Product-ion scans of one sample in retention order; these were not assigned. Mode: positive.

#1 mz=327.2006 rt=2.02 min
**over 25%** 89.0583, 133.0844, 177.1111, 327.2029
**5 to 25%** 90.0626, 107.0484, 130.0515, 131.0734, 134.0858, 153.0502, 157.0639, 185.0742, 194.0533, 196.9911, 221.1358, 239.1493, 259.0703, 283.1720, 325.1644
**up to 5%** 98.9737, 173.0982, 182.0931, 222.0909, 223.1457, 263.1578, 308.1594

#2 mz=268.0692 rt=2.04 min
**over 25%** 92.0601, 97.0626, 104.0028, 109.0596, 121.0296, 127.0726, 131.0838, 135.0831, 136.0644, 137.0941, 138.0956, 143.1096, 146.0407, 149.0953, 157.0907, 163.1051, 164.0943, 165.0881, 191.0629, 193.0498, 207.0718, 209.0814, 211.0880, 215.1115, 219.0217, 227.0167, 249.1145, 249.1445, 254.9717

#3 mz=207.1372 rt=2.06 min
**over 25%** 179.0296, 207.1351
**5 to 25%** 85.0277, 85.0593, 91.0532, 107.0629, 109.1000, 119.0801, 121.0603, 123.1136, 124.0831, 135.0509, 136.0729, 137.0956, 143.1115, 147.1138, 149.0972, 160.0312, 163.0271, 165.0849, 166.0967, 171.0978, 171.1184, 174.1075, 178.0554, 180.0788, 183.1207, 189.1292, 191.1417, 199.0383

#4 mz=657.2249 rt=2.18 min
**over 25%** 156.0104, 271.0302
**5 to 25%** 207.1374, 272.0327, 273.0287
**up to 5%** 287.0799

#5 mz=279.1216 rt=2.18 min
**over 25%** 87.0444, 89.0584, 105.0663, 123.0406, 137.0959, 139.0060, 141.0908, 143.1018, 149.0914, 153.0925, 157.1337, 161.0486, 167.0251, 174.0692, 175.0031, 183.0876, 185.0685, 185.0861, 187.0980, 189.0579, 189.1271, 203.0667, 207.1400, 212.0529, 221.0314, 227.0621, 243.1230, 243.1518, 245.1096, 249.0906, 251.0772, 260.1282, 261.0649, 261.1357, 263.1493, 264.1644

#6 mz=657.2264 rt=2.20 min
**over 25%** 156.0108, 271.0309
**5 to 25%** 272.0359, 273.0294

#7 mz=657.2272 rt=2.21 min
**over 25%** 156.0107, 271.0316
**5 to 25%** 272.0344
**up to 5%** 269.1378

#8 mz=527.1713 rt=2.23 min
**over 25%** 527.1758
**5 to 25%** 267.1187, 269.1324, 271.0346, 281.1362, 283.1517
**up to 5%** 156.0096, 171.1236, 189.1291, 207.1371, 220.0724, 221.0753, 225.0700, 228.0998, 239.1283, 265.1071, 265.1441, 270.1376, 281.0700, 282.1454, 283.1153, 295.1145, 311.1387, 323.1471, 329.0795, 344.0466, 349.1289, 411.1813, 423.1728, 425.1294, 465.1859, 467.1580, 468.2003, 498.2403, 525.2106, 525.2479

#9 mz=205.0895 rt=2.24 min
**over 25%** 205.0884
**5 to 25%** 161.0653
**up to 5%** 109.0408, 111.0370, 113.0371, 123.0809, 126.0921, 127.0733, 136.0470, 139.0517, 141.0997, 145.0617, 149.0623, 149.0996, 151.0385, 158.9939, 165.1308, 167.1336, 169.1181, 171.1175, 181.0105, 185.0606, 187.1047, 189.0412, 203.0561

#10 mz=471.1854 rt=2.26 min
**over 25%** 471.1824
**5 to 25%** 191.0734, 225.0752, 232.0718, 234.0805, 243.0940, 275.0882, 281.1310, 283.1489, 371.2336, 468.2544, 469.1639, 469.2102
**up to 5%** 139.0354, 155.0699, 181.0469, 185.0440, 207.0624, 209.0752, 215.0392, 229.1068, 249.0446, 259.0825, 278.1078, 309.1350, 327.1241, 329.0757, 334.0657, 337.1764, 348.1303, 350.1099, 384.1478, 391.1330, 397.1415, 441.1702, 453.2018

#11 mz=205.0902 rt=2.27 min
**over 25%** 205.0891
**5 to 25%** 161.0651, 183.0739
**up to 5%** 91.0533, 97.0293, 99.0425, 116.9623, 123.0417, 125.0319, 131.0836, 136.0512, 139.0556, 141.0925, 142.0441, 143.0367, 143.1113, 145.0141, 147.0579, 149.0897, 151.0642, 151.0907, 152.0542, 158.0027, 159.0657, 160.0571, 174.0710, 181.0334, 182.0688, 186.0599, 187.0936, 188.1062, 189.0400, 189.0957, 190.0491, 197.1046

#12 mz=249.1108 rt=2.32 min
**over 25%** 97.9789, 107.0479, 109.0278, 121.0686, 123.0792, 131.0766, 139.0372, 144.0548, 144.0936, 146.1048, 147.0733, 150.0884, 153.0696, 154.0194, 158.1043, 159.0748, 160.0829, 163.0274, 170.0742, 171.0085, 173.0910, 181.1019, 183.1179, 187.1255, 189.0861, 203.1165, 205.0582, 211.0792, 212.1202, 217.0863, 227.0697, 227.0909, 228.0740, 231.1086, 233.0711, 241.0969

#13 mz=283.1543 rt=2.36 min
**over 25%** 283.1504
**5 to 25%** 173.1345, 199.1115, 247.1390, 248.1389, 265.1401, 281.1275
**up to 5%** 87.0476, 89.0623, 95.0530, 99.0504, 121.0249, 121.0967, 125.0908, 131.0831, 135.0806, 140.0842, 145.1011, 148.0773, 150.0959, 159.1182, 162.1025, 169.0533, 171.0671, 183.0991, 187.1091, 189.0867, 194.9757, 200.0776, 202.1069, 205.1202, 219.1376, 225.1121, 229.1215, 246.1438, 251.0808

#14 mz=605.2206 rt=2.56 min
**over 25%** 605.2224
**5 to 25%** 249.1129, 602.2104, 602.7113, 603.2107
**up to 5%** 151.0523, 163.0319, 181.0617, 230.2530, 251.1293, 263.0008, 265.1097, 267.1326, 271.1045, 281.1398, 305.0898, 305.1319, 307.1481, 311.0867, 321.1263, 323.1457, 324.1483, 345.1361, 361.1360, 365.1529, 365.1904, 395.1032, 397.1208, 429.1287, 477.1392, 482.1999, 493.1454, 495.1518, 517.1841, 519.1893, 521.1808

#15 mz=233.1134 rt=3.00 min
**over 25%** 233.1160
**5 to 25%** 93.0264, 123.0097, 124.9926, 128.0411, 133.0644, 134.1049, 142.0767, 143.0775, 149.0538, 155.0606, 167.0634, 183.0548, 191.0588, 197.1183, 205.0922, 221.0939, 223.0805
**up to 5%** 125.0999, 128.0689, 173.0643, 176.0890, 184.0717, 186.9737, 189.0890, 207.0820

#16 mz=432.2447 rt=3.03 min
**over 25%** 89.0590, 133.0846, 177.1100, 188.1032, 349.1842, 393.2067
**5 to 25%** 80.0554, 99.0431, 101.0584, 123.0393, 134.0902, 151.0748, 166.0894, 207.1401, 216.1211, 225.1507, 233.1088, 234.0813, 238.1233, 257.1469, 259.0998, 261.1367, 280.1631, 295.1683, 305.1560, 313.1818, 331.1285, 332.7191, 349.1528, 379.2420, 388.2256, 405.2036, 421.7520, 430.2383

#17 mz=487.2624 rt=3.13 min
**over 25%** 484.2516, 487.2630
**5 to 25%** 133.0839, 145.0839, 177.1076, 476.2708, 484.7505, 485.2726
**up to 5%** 89.0604, 127.0726, 146.0470, 151.0766, 159.0789, 173.0769, 189.0250, 191.0898, 225.1357, 233.1224, 247.1310, 255.1189, 261.1262, 279.1515, 291.1595, 299.7627, 343.1911, 352.6724, 405.2116, 419.1326, 441.2527, 445.2612, 449.2432, 462.2295, 476.7870, 481.2611, 485.2196, 485.7503

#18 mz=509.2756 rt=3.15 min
**over 25%** 181.0485, 509.2754
**5 to 25%** 89.0594, 182.0522, 343.1028, 498.2884, 506.2649, 506.7692, 507.2636
**up to 5%** 133.0867, 134.0892, 163.0726, 183.0545, 199.0574, 199.1004, 267.1571, 393.2072, 437.2335, 498.7914, 499.2902

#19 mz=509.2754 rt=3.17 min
**over 25%** 181.0486, 509.2758
**5 to 25%** 89.0598, 133.0847, 267.1187, 305.1433, 343.1037, 348.1171, 498.2826, 498.7859, 506.2694, 506.7676, 507.2599
**up to 5%** 123.0456, 123.0823, 153.0556, 177.0576, 177.1125, 182.0501, 194.1068, 199.0521, 207.1009, 221.1292, 251.0790, 259.1414, 267.1593, 281.1638, 297.1908, 301.0941, 321.1643, 349.1733, 423.2368, 437.2346, 481.2516, 491.2585, 507.7662

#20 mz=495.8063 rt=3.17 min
**over 25%** 151.0384, 185.0800
**5 to 25%** 89.0602, 133.0846, 152.0419, 153.0519, 154.0608, 169.0492, 177.1104, 279.1420, 295.0821, 297.1461, 313.0891, 437.2363
**up to 5%** 487.2906

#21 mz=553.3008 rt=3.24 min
**over 25%** 550.2944, 553.3016
**5 to 25%** 133.0862, 184.0721, 542.3093, 542.8062, 550.7958, 551.2161, 551.2549, 551.2920
**up to 5%** 89.0597, 151.0761, 161.0880, 177.1100, 207.1000, 208.1033, 211.1369, 215.1396, 225.1168, 231.1299, 232.1386, 305.1814, 311.1491, 313.1761, 314.1573, 333.1215, 340.1272, 349.1813, 383.1497, 396.1909, 489.2045, 525.2827, 533.3123, 537.2958, 551.1763, 551.7895

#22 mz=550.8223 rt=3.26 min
**over 25%** 89.0582, 133.0871, 167.1032, 181.1259, 189.1164, 219.1215, 239.1437, 267.1607, 297.1716, 305.1544, 309.1733, 339.1215, 437.2342, 481.2593, 531.3179, 541.2709, 542.3183, 542.8093, 543.7903, 548.1735, 548.2731, 549.2648, 549.3011
**5 to 25%** 177.1087, 179.0761, 214.1310, 249.1456, 251.0751, 259.1008, 281.1375, 322.2067, 367.1371, 393.2147, 447.1956, 533.2191, 533.3073

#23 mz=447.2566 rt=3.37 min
**over 25%** 447.2556
**5 to 25%** 429.2087, 430.2106, 445.2389
**up to 5%** 136.0822, 139.0696, 143.1038, 151.0373, 167.1044, 169.0835, 170.1314, 173.0788, 175.1135, 184.0944, 199.0316, 221.1185, 225.1118, 231.1089, 243.1313, 247.0434, 249.1476, 251.1226, 256.1142, 259.1144, 266.1110, 289.1819, 293.1348, 313.0909, 345.1033, 345.1329, 394.2593, 411.1962, 415.2501, 429.2632, 445.2002, 445.2892

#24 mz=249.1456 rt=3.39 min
**over 25%** 249.1455
**5 to 25%** 109.1009, 133.0970, 141.0868, 164.0748, 172.0695, 197.1335, 203.0819, 228.1073, 233.1355
**up to 5%** 83.0492, 95.0863, 123.0792, 133.0364, 137.0696, 147.0803, 158.1037, 161.1164, 171.1184, 173.1037, 173.1303, 185.0527, 189.1304, 202.1214, 205.0065, 205.1214, 219.0775, 224.9764, 229.0412, 230.1456, 243.0865

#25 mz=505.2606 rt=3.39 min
**over 25%** 505.2625
**5 to 25%** 503.2314
**up to 5%** 93.0699, 95.0486, 133.0846, 139.0741, 149.1290, 157.0868, 161.0764, 165.0638, 167.1105, 175.0693, 176.0952, 199.1157, 213.1873, 246.0668, 249.1481, 251.0882, 265.1179, 265.1465, 271.1541, 277.1123, 279.1590, 307.1626, 321.1248, 331.1322, 344.1543, 391.1264, 404.1752, 417.1925, 459.2527, 484.2063, 485.2064, 487.2390, 502.2641, 503.3297

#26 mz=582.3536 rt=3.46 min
**over 25%** 89.0577, 133.0853, 155.1011, 177.1108, 199.1246, 221.1375, 579.3047
**5 to 25%** 80.0531, 124.0811, 131.0671, 131.0867, 134.0904, 151.0748, 153.0184, 184.0725, 209.0771, 229.1081, 243.1499, 251.1246, 265.1602, 265.1782, 267.1585, 276.1574, 298.6820, 299.1389, 304.1263, 309.1665, 335.1798, 351.1927, 353.2109, 387.1355, 472.2399, 579.3646, 580.2719, 580.3204, 580.3636

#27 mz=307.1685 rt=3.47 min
**over 25%** 107.0485, 131.0485, 307.1699
**5 to 25%** 108.0516, 121.0609, 132.0510, 133.0626, 147.0818, 159.0811, 171.0796, 173.0941, 187.1138, 189.1265, 213.1256, 291.1941
**up to 5%** 115.0525, 157.0631

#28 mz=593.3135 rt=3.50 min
**over 25%** 307.1656, 593.3149
**5 to 25%** 131.0467, 133.0495, 159.0883, 187.1111, 189.1170, 209.1104, 213.1300, 245.1376, 250.1259, 283.1227, 283.1599, 295.1059, 295.2075, 308.1708, 325.1753, 342.1678, 349.1807, 350.1699, 351.1792, 361.1719, 379.1873, 407.2011, 409.2019, 416.1418, 573.1508, 590.3099, 591.2850
**up to 5%** 107.0480, 133.0287, 222.0524, 226.1407, 227.1315, 365.2047, 373.1730

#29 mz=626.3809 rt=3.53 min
**over 25%** 623.0322
**5 to 25%** 89.0593, 133.0872, 184.0728, 221.1376, 245.9338, 541.0104, 622.0278, 624.0306
**up to 5%** 177.1117, 199.1237, 311.9502, 624.3563

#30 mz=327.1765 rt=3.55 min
**over 25%** 327.1751
**5 to 25%** 83.0488, 85.0654, 95.0467, 99.0414, 107.0844, 113.0986, 123.0799, 125.0650, 129.0949, 136.0409, 143.0936, 143.1086, 149.0944, 155.1093, 167.1066, 173.1297, 177.0901, 190.1083, 199.1476, 203.1413, 209.1136, 209.9780, 211.1671, 227.1625, 240.1003, 243.0953, 248.1693, 251.1433, 275.2018, 305.0990, 307.1903, 308.1535, 311.2163, 325.1607, 325.1971
